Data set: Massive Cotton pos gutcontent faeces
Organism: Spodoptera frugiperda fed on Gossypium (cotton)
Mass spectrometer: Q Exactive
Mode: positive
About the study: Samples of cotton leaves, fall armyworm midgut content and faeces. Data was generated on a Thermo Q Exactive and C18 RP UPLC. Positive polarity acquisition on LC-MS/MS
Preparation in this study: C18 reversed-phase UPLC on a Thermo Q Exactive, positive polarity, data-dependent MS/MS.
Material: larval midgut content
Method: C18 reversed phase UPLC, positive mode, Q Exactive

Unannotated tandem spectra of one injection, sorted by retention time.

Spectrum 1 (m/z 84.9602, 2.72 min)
strong (>30%): 56.9655 84.9603
medium (5-30%): 71.0298 71.9526
weak (<5%): 66.8811 74.0501

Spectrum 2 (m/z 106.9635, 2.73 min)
strong (>30%): 70.9803 88.9531 88.9909
medium (5-30%): 56.9656 60.9585 75.0105 84.0159 84.9605
weak (<5%): 51.0013 52.0569 89.9451 91.0550 106.9636

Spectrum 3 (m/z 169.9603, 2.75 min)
strong (>30%): 107.9603 129.0201
medium (5-30%): 83.0153 87.9939 101.0254 110.0090 111.0095 128.0195 147.0306 151.9499 169.9606
weak (<5%): 69.9837 82.0145 87.9565 100.0249 106.0045 119.0360 146.0300

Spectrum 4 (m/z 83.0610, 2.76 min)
strong (>30%): 62.0245 71.0297 72.0285
medium (5-30%): 63.0233 83.0610
weak (<5%): 74.9004 80.0350

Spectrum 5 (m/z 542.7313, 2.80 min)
strong (>30%): 122.9249 206.8860
medium (5-30%): 290.8473

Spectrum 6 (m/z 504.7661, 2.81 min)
strong (>30%): 122.9248 336.8438
medium (5-30%): 252.8823
weak (<5%): 206.8861 340.4026 468.4164 501.2542

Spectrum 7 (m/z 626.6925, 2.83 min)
strong (>30%): 122.9248 206.8859 290.8471
weak (<5%): 152.8508 208.7867 322.8651 374.8083

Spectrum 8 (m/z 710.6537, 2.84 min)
strong (>30%): 122.9248 206.8859 290.8472
weak (<5%): 103.1267 165.9690 181.7989 193.9473 217.2733 230.0658 274.8732 304.1664 374.8097 378.7643 458.7686 459.6622 511.5885 547.4867 589.5258

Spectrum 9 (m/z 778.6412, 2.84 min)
strong (>30%): 122.9248 206.8859 290.8472
medium (5-30%): 190.9122 274.8732 374.8083 442.7973
weak (<5%): 183.8533 204.7788 204.8703 343.3700 358.8350 431.8647 458.7696

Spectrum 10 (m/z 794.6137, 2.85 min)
strong (>30%): 122.9248 206.8859 290.8472
medium (5-30%): 374.8091 458.7695
weak (<5%): 90.0171 119.8936 123.9728 124.8601 124.9233 150.0510 174.7963 198.7845 220.8486 274.8731 306.9449 410.0095 631.0504

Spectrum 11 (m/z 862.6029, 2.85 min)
strong (>30%): 122.9248 206.8859 290.8471
medium (5-30%): 190.9122 274.8732 358.8339 374.8078 442.7956 458.7693
weak (<5%): 165.9790 258.8749 308.2792 379.2887 524.8344 526.7575 582.5899 627.0680 743.8237

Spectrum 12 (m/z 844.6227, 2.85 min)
strong (>30%): 122.9248 206.8858 274.8732 290.8471
medium (5-30%): 190.9123 358.8339 426.8211 442.7959
weak (<5%): 62.0395 102.8617 136.0527 278.2319 406.1366 473.3311 482.0744
